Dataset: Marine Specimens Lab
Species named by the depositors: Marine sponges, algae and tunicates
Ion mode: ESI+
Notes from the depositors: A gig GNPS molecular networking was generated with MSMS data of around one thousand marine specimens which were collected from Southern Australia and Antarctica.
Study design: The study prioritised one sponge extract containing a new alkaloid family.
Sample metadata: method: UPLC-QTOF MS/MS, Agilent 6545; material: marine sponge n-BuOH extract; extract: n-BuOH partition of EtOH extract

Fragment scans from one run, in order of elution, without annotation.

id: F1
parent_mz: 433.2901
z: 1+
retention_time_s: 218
ions:
  54.978: 0.10
  57.029: 0.10
  69.028: 0.07
  80.986: 0.07
  81.025: 0.10
  92.987: 0.16
  109.052: 0.15
  114.007: 0.06
  122.045: 0.09
  122.991: 1.00
  123.997: 0.19
  124.971: 0.51
  126.023: 0.11
  129.037: 0.06
  173.079: 0.07
  175.092: 0.07
  177.065: 0.07
  303.182: 0.06

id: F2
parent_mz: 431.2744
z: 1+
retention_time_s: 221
ions:
  69.069: 0.13
  81.065: 0.06
  95.082: 0.38
  97.061: 0.08
  106.069: 0.14
  111.079: 0.11
  119.004: 0.09
  123.041: 1.00
  124.046: 0.14
  125.018: 1.00
  125.124: 0.05
  127.022: 0.15
  140.067: 0.07
  179.135: 0.10
  254.198: 0.09
  301.212: 0.39
  302.216: 0.11
  303.228: 0.12

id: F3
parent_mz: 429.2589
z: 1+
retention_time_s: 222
ions:
  81.067: 0.13
  95.045: 0.27
  106.034: 0.16
  123.042: 1.00
  125.020: 0.48
  126.023: 0.40
  126.122: 0.08
  163.076: 0.10
  165.074: 0.08
  175.074: 0.10
  194.104: 0.22
  199.107: 0.16
  228.137: 0.16
  299.192: 0.81
  300.197: 0.16
  301.213: 0.56
  302.217: 0.18
  343.213: 0.25

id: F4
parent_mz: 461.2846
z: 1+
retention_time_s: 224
ions:
  80.028: 0.03
  94.036: 0.04
  107.010: 0.07
  107.046: 0.05
  109.100: 0.03
  123.039: 0.20
  136.047: 0.06
  139.033: 0.16
  147.081: 0.05
  218.120: 0.06
  231.128: 0.04
  257.183: 0.05
  259.163: 0.06
  317.207: 1.00
  318.211: 0.19
  319.218: 0.04
  444.275: 0.03
  461.278: 0.04

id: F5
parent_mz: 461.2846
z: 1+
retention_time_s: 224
ions:
  106.894: 0.04
  107.046: 0.04
  123.042: 0.10
  135.074: 0.04
  136.049: 0.05
  138.062: 0.04
  139.035: 0.13
  149.058: 0.11
  150.055: 0.05
  192.070: 0.05
  231.133: 0.04
  241.167: 0.04
  246.153: 0.04
  317.206: 1.00
  318.210: 0.13
  319.210: 0.06
  360.228: 0.04
  461.283: 0.05

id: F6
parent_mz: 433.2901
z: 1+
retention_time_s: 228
ions:
  55.050: 0.07
  91.052: 0.02
  93.073: 0.11
  95.083: 0.11
  111.078: 0.04
  114.024: 0.04
  123.040: 1.00
  123.115: 0.04
  124.009: 0.03
  124.042: 0.07
  125.020: 0.68
  126.020: 0.06
  149.126: 0.04
  285.218: 0.03
  290.115: 0.03
  303.226: 0.47
  304.229: 0.06

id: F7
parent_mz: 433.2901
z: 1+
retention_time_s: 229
ions:
  81.068: 0.03
  95.087: 0.05
  118.002: 0.04
  119.896: 0.04
  121.103: 0.05
  123.041: 1.00
  124.080: 0.07
  125.022: 0.46
  126.023: 0.05
  127.030: 0.03
  218.158: 0.04
  237.076: 0.05
  261.177: 0.03
  285.214: 0.09
  295.202: 0.03
  303.229: 0.27
  304.232: 0.07
  345.241: 0.05

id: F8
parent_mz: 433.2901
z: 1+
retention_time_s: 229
ions:
  91.052: 0.09
  93.070: 0.19
  98.981: 0.05
  109.099: 0.20
  123.040: 1.00
  124.014: 0.04
  125.020: 0.75
  127.040: 0.07
  128.071: 0.07
  134.057: 0.13
  137.104: 0.05
  140.064: 0.10
  163.142: 0.09
  191.186: 0.09
  303.227: 0.35
  304.180: 0.08
  304.228: 0.17
  389.190: 0.05

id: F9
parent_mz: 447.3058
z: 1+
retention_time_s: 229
ions:
  73.027: 0.08
  81.069: 0.09
  87.866: 0.07
  93.027: 0.16
  123.041: 1.00
  123.068: 0.08
  123.111: 0.05
  136.001: 0.07
  139.035: 0.69
  140.036: 0.16
  164.142: 0.07
  166.074: 0.09
  209.160: 0.09
  260.207: 0.06
  277.175: 0.07
  300.195: 0.12
  303.224: 0.83
  366.151: 0.10

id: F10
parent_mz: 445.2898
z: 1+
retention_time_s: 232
ions:
  55.053: 0.09
  67.017: 0.07
  81.072: 0.10
  83.047: 0.07
  83.083: 0.13
  91.052: 0.09
  114.124: 0.08
  123.041: 1.00
  133.101: 0.12
  138.029: 0.07
  139.035: 0.41
  140.043: 0.09
  211.083: 0.13
  237.804: 0.07
  289.228: 0.07
  301.206: 0.08
  303.226: 0.13
  322.154: 0.07

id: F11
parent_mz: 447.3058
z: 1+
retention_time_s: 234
ions:
  55.013: 0.07
  67.012: 0.04
  69.029: 0.04
  92.985: 0.22
  94.973: 0.05
  95.037: 0.05
  122.992: 1.00
  123.063: 0.05
  123.992: 0.09
  124.999: 0.06
  138.985: 0.38
  139.989: 0.06
  148.026: 0.05
  303.176: 0.53
  304.175: 0.18
  305.191: 0.04
  345.183: 0.03
  347.127: 0.04

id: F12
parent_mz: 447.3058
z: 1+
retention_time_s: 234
ions:
  92.984: 0.10
  108.044: 0.03
  109.983: 0.04
  121.053: 0.03
  122.992: 1.00
  123.070: 0.04
  123.995: 0.19
  138.985: 0.62
  140.993: 0.03
  219.111: 0.02
  303.179: 0.45
  304.178: 0.17
  305.177: 0.03
  345.182: 0.05
  345.230: 0.03
  346.187: 0.06

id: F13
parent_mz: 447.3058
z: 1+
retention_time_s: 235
ions:
  70.027: 0.02
  92.983: 0.08
  95.037: 0.02
  109.986: 0.02
  122.990: 1.00
  123.993: 0.06
  137.975: 0.02
  138.985: 0.37
  218.115: 0.05
  246.130: 0.03
  303.176: 0.51
  304.176: 0.11
  305.176: 0.04
  306.176: 0.02
  345.184: 0.03
  346.189: 0.02

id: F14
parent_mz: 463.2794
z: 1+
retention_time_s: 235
ions:
  57.027: 0.51
  91.006: 0.34
  93.026: 0.21
  121.049: 0.57
  133.010: 0.27
  135.024: 0.33
  138.961: 1.00
  155.002: 0.21
  172.974: 0.25
  373.267: 0.06
  447.267: 0.15

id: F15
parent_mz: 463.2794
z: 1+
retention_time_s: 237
ions:
  71.041: 0.27
  91.009: 0.30
  93.021: 0.38
  95.038: 0.40
  95.994: 0.32
  97.052: 0.27
  98.011: 0.29
  111.029: 0.47
  119.035: 0.44
  125.955: 0.36
  138.964: 1.00
  141.993: 0.42
  154.954: 0.84
  156.923: 0.43
  186.068: 0.36
  193.063: 0.48
  251.246: 0.56
  350.290: 0.28

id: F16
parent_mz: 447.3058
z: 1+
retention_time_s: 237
ions:
  57.069: 0.03
  67.056: 0.06
  81.069: 0.02
  93.031: 0.05
  111.036: 0.04
  123.043: 1.00
  123.122: 0.07
  124.045: 0.03
  139.036: 0.51
  140.036: 0.03
  141.042: 0.02
  209.081: 0.05
  303.232: 0.86
  304.225: 0.07
  304.753: 0.04
  305.235: 0.05
  345.237: 0.08
  411.291: 0.04

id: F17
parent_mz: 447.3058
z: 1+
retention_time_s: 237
ions:
  66.009: 0.07
  81.071: 0.07
  93.028: 0.08
  93.074: 0.04
  94.037: 0.08
  109.098: 0.04
  110.039: 0.04
  123.042: 1.00
  123.112: 0.14
  123.162: 0.03
  139.036: 0.59
  140.036: 0.12
  150.096: 0.11
  231.177: 0.03
  232.086: 0.05
  303.228: 0.56
  304.235: 0.13
  305.242: 0.05

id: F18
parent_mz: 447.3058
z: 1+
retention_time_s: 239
ions:
  57.069: 0.12
  69.072: 0.14
  70.073: 0.08
  73.031: 0.10
  79.013: 0.12
  93.029: 0.26
  95.083: 0.26
  109.064: 0.33
  123.041: 0.98
  137.045: 0.11
  139.035: 0.85
  140.038: 0.24
  149.130: 0.10
  157.096: 0.10
  211.091: 0.11
  303.226: 1.00
  304.240: 0.12
  429.286: 0.08

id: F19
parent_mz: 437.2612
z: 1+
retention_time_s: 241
ions:
  62.985: 0.05
  88.024: 0.03
  103.014: 1.00
  104.016: 0.07
  116.991: 0.03
  118.001: 0.79
  119.016: 0.02
  147.003: 0.30
  148.005: 0.03
  149.001: 0.03
  201.050: 0.03
  210.139: 0.02

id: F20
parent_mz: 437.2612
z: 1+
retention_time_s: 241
ions:
  62.982: 0.02
  89.968: 0.08
  103.012: 1.00
  104.018: 0.04
  116.990: 0.07
  118.000: 0.83
  119.006: 0.04
  120.010: 0.03
  132.045: 0.02
  147.000: 0.24
  201.046: 0.05

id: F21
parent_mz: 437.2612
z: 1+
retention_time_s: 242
ions:
  57.033: 0.02
  62.983: 0.02
  89.970: 0.02
  103.012: 1.00
  104.013: 0.05
  116.991: 0.06
  117.999: 0.94
  119.015: 0.04
  131.043: 0.03
  144.011: 0.02
  147.003: 0.30
  148.004: 0.03
  176.138: 0.03
  201.049: 0.03

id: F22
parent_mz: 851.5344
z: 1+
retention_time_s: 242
ions:
  103.013: 0.14
  117.999: 0.41
  147.003: 0.36
  155.977: 0.10
  199.031: 0.10
  214.018: 1.00
  227.022: 0.10
  242.011: 0.10
  243.021: 0.22
  313.061: 0.12
  393.275: 0.10
  437.260: 0.59
  438.266: 0.13
  517.284: 0.60
  518.287: 0.24
  532.272: 0.42
  533.272: 0.12
  851.536: 0.35

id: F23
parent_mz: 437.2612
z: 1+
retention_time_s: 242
ions:
  55.054: 0.03
  62.981: 0.06
  69.067: 0.04
  89.966: 0.06
  95.051: 0.02
  103.013: 1.00
  104.015: 0.08
  105.013: 0.03
  118.000: 0.99
  119.007: 0.11
  123.042: 0.05
  132.050: 0.07
  134.999: 0.02
  147.003: 0.45
  428.141: 0.03

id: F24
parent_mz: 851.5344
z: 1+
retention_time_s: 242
ions:
  118.001: 0.36
  119.009: 0.11
  140.990: 0.11
  147.003: 0.40
  199.038: 0.12
  214.019: 1.00
  227.028: 0.10
  240.035: 0.11
  241.037: 0.20
  243.021: 0.24
  313.067: 0.17
  436.261: 0.12
  437.264: 0.61
  517.284: 0.40
  518.290: 0.18
  532.277: 0.29
  533.272: 0.09
  851.533: 0.38

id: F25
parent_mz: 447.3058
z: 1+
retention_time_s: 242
ions:
  69.071: 0.05
  94.040: 0.02
  109.099: 0.04
  110.032: 0.04
  121.103: 0.03
  123.042: 1.00
  124.048: 0.03
  136.074: 0.03
  139.037: 0.38
  141.039: 0.02
  157.180: 0.05
  209.077: 0.03
  303.230: 0.17
  304.230: 0.08
  358.171: 0.03
  370.184: 0.03
  386.353: 0.03

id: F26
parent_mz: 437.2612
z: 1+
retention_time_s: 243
ions:
  57.032: 0.04
  57.069: 0.04
  62.979: 0.08
  69.067: 0.07
  83.083: 0.05
  85.024: 0.08
  103.013: 0.79
  104.016: 0.08
  116.989: 0.09
  117.999: 1.00
  119.001: 0.04
  119.088: 0.03
  123.116: 0.05
  123.996: 0.03
  133.096: 0.04
  135.003: 0.05
  147.000: 0.28
  177.123: 0.04

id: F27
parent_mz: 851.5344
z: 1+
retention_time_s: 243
ions:
  117.999: 0.43
  140.988: 0.22
  145.991: 0.15
  147.001: 0.23
  199.026: 0.18
  214.017: 1.00
  215.024: 0.19
  241.040: 0.22
  243.023: 0.16
  313.065: 0.34
  436.248: 0.14
  437.263: 0.65
  438.265: 0.25
  517.285: 0.97
  518.294: 0.30
  532.275: 0.31
  533.279: 0.19
  851.541: 0.38

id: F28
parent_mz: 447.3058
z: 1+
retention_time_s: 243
ions:
  71.091: 0.04
  93.066: 0.04
  95.083: 0.10
  97.099: 0.06
  123.041: 1.00
  124.042: 0.14
  136.077: 0.06
  139.035: 0.67
  140.039: 0.11
  151.109: 0.08
  183.005: 0.04
  191.039: 0.03
  193.085: 0.03
  202.027: 0.05
  211.097: 0.13
  303.228: 0.06
  345.250: 0.04
  426.864: 0.06

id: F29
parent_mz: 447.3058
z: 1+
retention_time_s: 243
ions:
  71.050: 0.04
  111.042: 0.06
  123.042: 1.00
  124.044: 0.20
  139.037: 0.51
  140.044: 0.09
  145.142: 0.02
  148.073: 0.04
  151.152: 0.02
  168.111: 0.02
  211.090: 0.06
  211.106: 0.06
  303.228: 0.15
  304.226: 0.02
  345.240: 0.03

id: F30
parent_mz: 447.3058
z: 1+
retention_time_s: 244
ions:
  57.027: 0.13
  67.012: 0.07
  79.007: 0.09
  80.982: 0.08
  85.017: 0.09
  93.019: 0.06
  94.994: 0.12
  95.036: 0.07
  122.990: 1.00
  123.065: 0.08
  123.988: 0.09
  138.983: 0.77
  139.987: 0.18
  148.062: 0.10
  149.039: 0.16
  235.065: 0.07
  303.172: 0.11
  304.175: 0.08

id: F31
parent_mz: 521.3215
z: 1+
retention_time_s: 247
ions:
  83.012: 0.10
  86.095: 0.08
  109.097: 0.09
  117.999: 0.07
  139.078: 0.02
  151.072: 0.10
  184.074: 0.07
  207.175: 0.04
  237.278: 0.03
  251.172: 0.04
  344.342: 0.02
  449.166: 0.11
  461.287: 0.05
  462.178: 0.02
  521.324: 1.00

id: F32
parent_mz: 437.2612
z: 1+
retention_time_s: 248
ions:
  57.069: 0.07
  83.046: 0.04
  89.970: 0.05
  97.065: 0.04
  103.012: 1.00
  104.018: 0.05
  109.104: 0.05
  111.112: 0.06
  117.999: 0.77
  118.999: 0.12
  133.097: 0.05
  147.003: 0.23
  148.001: 0.04
  183.119: 0.05
  269.183: 0.07
  298.305: 0.04
  375.299: 0.05
  437.260: 0.05

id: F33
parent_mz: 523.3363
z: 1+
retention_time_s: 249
ions:
  83.011: 0.24
  89.039: 0.12
  104.110: 0.18
  128.116: 0.10
  159.084: 0.05
  161.136: 0.05
  166.058: 0.03
  271.206: 0.10
  272.207: 0.03
  463.301: 0.08
  481.337: 0.04
  507.323: 0.07
  523.336: 1.00

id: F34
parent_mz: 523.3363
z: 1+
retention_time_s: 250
ions:
  77.035: 0.05
  83.009: 0.27
  86.094: 0.09
  97.102: 0.17
  104.105: 0.11
  109.098: 0.04
  161.137: 0.08
  170.029: 0.05
  181.096: 0.04
  184.070: 0.12
  359.349: 0.03
  463.337: 0.03
  464.313: 0.04
  466.380: 0.03
  523.336: 1.00

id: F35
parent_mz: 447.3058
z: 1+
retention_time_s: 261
ions:
  57.067: 0.24
  66.007: 0.12
  71.059: 0.05
  81.065: 0.09
  91.052: 0.13
  109.096: 0.08
  122.066: 0.08
  123.041: 1.00
  136.076: 0.08
  139.036: 0.45
  150.119: 0.08
  167.105: 0.08
  170.147: 0.09
  216.071: 0.06
  245.182: 0.10
  303.231: 0.47
  304.227: 0.19
  321.220: 0.13

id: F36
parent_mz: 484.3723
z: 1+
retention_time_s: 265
ions:
  65.991: 0.05
  95.083: 0.02
  109.050: 1.00
  110.054: 0.05
  111.057: 0.03
  122.058: 0.18
  123.040: 0.18
  123.118: 0.04
  124.042: 0.03
  136.071: 0.07
  150.093: 0.04
  165.112: 0.13
  194.114: 0.52
  195.062: 0.05
  195.123: 0.06
  248.160: 0.03
  285.214: 0.04
  428.209: 0.03

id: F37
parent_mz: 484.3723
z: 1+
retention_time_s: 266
ions:
  65.993: 0.02
  109.049: 1.00
  110.051: 0.06
  122.055: 0.11
  123.040: 0.07
  123.063: 0.06
  136.069: 0.03
  150.083: 0.03
  165.114: 0.03
  194.113: 0.42
  195.117: 0.05
  248.158: 0.03

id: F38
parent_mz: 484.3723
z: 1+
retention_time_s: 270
ions:
  57.070: 0.10
  69.073: 0.07
  73.027: 0.08
  95.089: 0.08
  96.042: 0.07
  109.050: 1.00
  109.142: 0.05
  122.057: 0.09
  123.042: 0.13
  147.078: 0.05
  150.087: 0.06
  165.112: 0.33
  194.117: 0.40
  196.120: 0.06
  215.173: 0.12
  285.220: 0.07
  329.278: 0.06
  439.257: 0.08

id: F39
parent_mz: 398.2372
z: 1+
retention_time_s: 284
ions:
  69.074: 0.12
  69.084: 0.06
  91.054: 0.67
  95.083: 0.44
  97.062: 1.00
  109.062: 0.31
  119.087: 0.46
  183.118: 0.19
  201.154: 0.16
  212.113: 0.46
  276.952: 0.30
  296.142: 0.38
  312.151: 0.56
  356.334: 0.32

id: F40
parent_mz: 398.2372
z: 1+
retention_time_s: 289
ions:
  67.056: 0.07
  73.025: 0.27
  81.068: 0.13
  107.084: 0.13
  121.066: 0.08
  123.083: 0.20
  123.116: 0.08
  135.087: 0.08
  136.080: 0.07
  137.092: 0.19
  161.097: 0.03
  204.145: 0.03
  280.182: 0.08
  314.177: 0.07
  330.331: 0.02
  345.201: 0.02
  383.970: 0.11
  398.237: 1.00

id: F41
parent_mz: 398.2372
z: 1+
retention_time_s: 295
ions:
  70.063: 0.08
  71.047: 0.17
  81.071: 0.15
  109.073: 0.03
  125.104: 0.05
  146.094: 0.08
  161.101: 0.07
  357.202: 0.11
  382.347: 0.03
  384.229: 0.01
  398.239: 1.00

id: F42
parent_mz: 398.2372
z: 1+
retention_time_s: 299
ions:
  81.069: 0.08
  91.057: 0.12
  111.088: 0.10
  184.121: 0.06
  197.133: 0.09
  215.125: 0.06
  226.198: 0.12
  310.308: 0.12
  313.168: 0.05
  330.325: 0.09
  398.240: 1.00

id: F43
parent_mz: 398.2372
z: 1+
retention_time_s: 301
ions:
  69.067: 0.77
  73.026: 0.72
  91.051: 0.91
  95.084: 0.81
  137.104: 0.73
  192.097: 0.50
  232.038: 0.39
  296.139: 0.62
  314.176: 0.48
  382.211: 1.00
  383.205: 0.57

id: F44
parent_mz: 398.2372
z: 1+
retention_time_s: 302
ions:
  55.053: 0.15
  73.025: 0.13
  91.053: 0.06
  92.058: 0.06
  95.087: 0.13
  101.119: 0.05
  107.081: 0.19
  111.039: 0.05
  111.079: 0.11
  123.116: 0.14
  135.076: 0.06
  150.089: 0.14
  344.314: 0.05
  398.235: 1.00

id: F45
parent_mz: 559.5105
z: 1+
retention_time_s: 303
ions:
  69.070: 0.14
  79.051: 0.04
  81.033: 0.06
  113.059: 0.03
  154.083: 0.08
  163.071: 0.07
  193.105: 0.06
  211.159: 0.03
  280.241: 0.04
  298.100: 0.08
  397.290: 0.04
  406.231: 0.06
  425.318: 0.06
  502.332: 0.04
  502.960: 0.07
  515.326: 0.13
  541.380: 0.04
  559.516: 1.00

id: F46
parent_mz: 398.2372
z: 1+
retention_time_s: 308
ions:
  73.026: 0.32
  91.057: 0.06
  104.992: 0.08
  111.072: 0.07
  119.083: 0.08
  121.102: 0.08
  123.039: 0.02
  133.094: 0.18
  152.990: 0.02
  153.097: 0.07
  165.142: 0.06
  171.114: 0.12
  238.920: 0.04
  382.198: 0.05
  398.242: 1.00

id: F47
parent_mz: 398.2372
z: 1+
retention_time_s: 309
ions:
  57.073: 0.13
  67.054: 0.06
  81.070: 0.07
  91.050: 0.11
  97.065: 0.12
  98.063: 0.07
  107.085: 0.10
  109.065: 0.18
  135.116: 0.16
  157.106: 0.04
  172.124: 0.05
  228.906: 0.08
  310.254: 0.12
  398.239: 1.00

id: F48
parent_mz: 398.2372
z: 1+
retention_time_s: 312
ions:
  81.072: 0.06
  93.057: 0.04
  97.064: 0.15
  109.101: 0.12
  110.068: 0.11
  147.094: 0.13
  148.120: 0.09
  152.132: 0.10
  177.128: 0.14
  253.146: 0.20
  285.026: 0.01
  313.167: 0.04
  398.241: 1.00

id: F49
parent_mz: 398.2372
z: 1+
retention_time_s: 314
ions:
  71.085: 0.10
  109.066: 0.03
  109.098: 0.03
  121.105: 0.07
  123.082: 0.04
  129.992: 0.09
  132.103: 0.09
  233.110: 0.06
  292.896: 0.04
  313.166: 0.04
  337.186: 0.06
  398.237: 1.00

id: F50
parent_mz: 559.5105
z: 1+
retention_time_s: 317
ions:
  90.980: 0.02
  91.051: 0.01
  149.102: 0.02
  154.083: 0.10
  155.084: 0.03
  168.074: 0.03
  227.135: 0.04
  232.122: 0.04
  436.309: 0.01
  457.259: 0.02
  457.299: 0.03
  465.336: 0.02
  515.322: 0.02
  518.130: 0.02
  543.421: 0.04
  546.020: 0.01
  559.515: 1.00

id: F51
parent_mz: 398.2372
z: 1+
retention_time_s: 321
ions:
  85.027: 0.12
  90.979: 0.15
  91.055: 0.02
  96.048: 0.12
  133.097: 0.03
  139.059: 0.03
  144.098: 0.06
  188.030: 0.04
  200.107: 0.08
  209.126: 0.10
  396.422: 0.04
  398.239: 1.00

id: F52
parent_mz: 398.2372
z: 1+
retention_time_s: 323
ions:
  89.058: 0.16
  91.049: 0.12
  93.069: 0.31
  99.082: 0.33
  132.078: 0.16
  159.123: 0.24
  281.157: 0.22
  398.241: 1.00

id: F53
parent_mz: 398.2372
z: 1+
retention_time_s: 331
ions:
  62.985: 0.06
  71.980: 0.16
  73.034: 0.10
  90.977: 0.08
  91.053: 0.16
  109.062: 0.18
  175.149: 0.13
  178.090: 0.04
  196.003: 0.04
  356.306: 0.03
  396.100: 0.02
  398.239: 1.00

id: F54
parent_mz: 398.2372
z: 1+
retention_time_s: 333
ions:
  55.053: 0.07
  91.057: 0.08
  94.071: 0.03
  112.039: 0.06
  116.053: 0.03
  196.012: 0.09
  230.194: 0.08
  299.118: 0.03
  300.183: 0.06
  314.179: 0.07
  316.895: 0.06
  398.237: 1.00

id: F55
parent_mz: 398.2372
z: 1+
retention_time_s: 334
ions:
  73.027: 1.00
  86.000: 0.38
  137.056: 0.38
  148.118: 0.23
  161.137: 0.42
  195.873: 0.44
  209.122: 0.33
  212.148: 0.29
  340.210: 0.38

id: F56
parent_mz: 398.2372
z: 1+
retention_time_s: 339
ions:
  86.002: 0.16
  94.071: 0.05
  95.047: 0.04
  113.096: 0.10
  121.099: 0.04
  123.067: 0.05
  131.088: 0.11
  140.069: 0.05
  145.106: 0.09
  230.116: 0.04
  234.183: 0.23
  315.164: 0.03
  398.239: 1.00

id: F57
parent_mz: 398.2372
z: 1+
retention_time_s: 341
ions:
  91.049: 0.57
  96.050: 1.00
  105.069: 0.65
  135.079: 0.37
  136.057: 0.42
  146.100: 0.83
  147.056: 0.42
  155.084: 0.55
  382.210: 0.48
  383.251: 0.41

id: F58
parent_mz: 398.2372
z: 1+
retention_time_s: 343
ions:
  91.055: 0.09
  95.053: 0.01
  115.891: 0.12
  202.155: 0.22
  206.117: 0.08
  244.203: 0.05
  257.187: 0.07
  286.814: 0.02
  398.241: 1.00

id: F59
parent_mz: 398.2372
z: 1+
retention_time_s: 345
ions:
  81.030: 0.13
  85.998: 0.05
  90.979: 0.09
  91.055: 0.12
  95.082: 0.04
  112.084: 0.10
  135.083: 0.03
  208.080: 0.05
  213.010: 0.14
  245.156: 0.09
  248.817: 0.03
  248.984: 0.06
  310.309: 0.14
  312.188: 0.03
  398.239: 1.00

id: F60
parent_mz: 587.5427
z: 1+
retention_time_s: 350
ions:
  125.119: 0.07
  131.028: 0.38
  137.078: 0.23
  149.147: 0.10
  185.058: 0.11
  208.069: 0.18
  285.102: 0.03
  331.175: 0.09
  431.218: 0.07
  444.160: 0.20
  468.248: 0.03
  587.547: 1.00
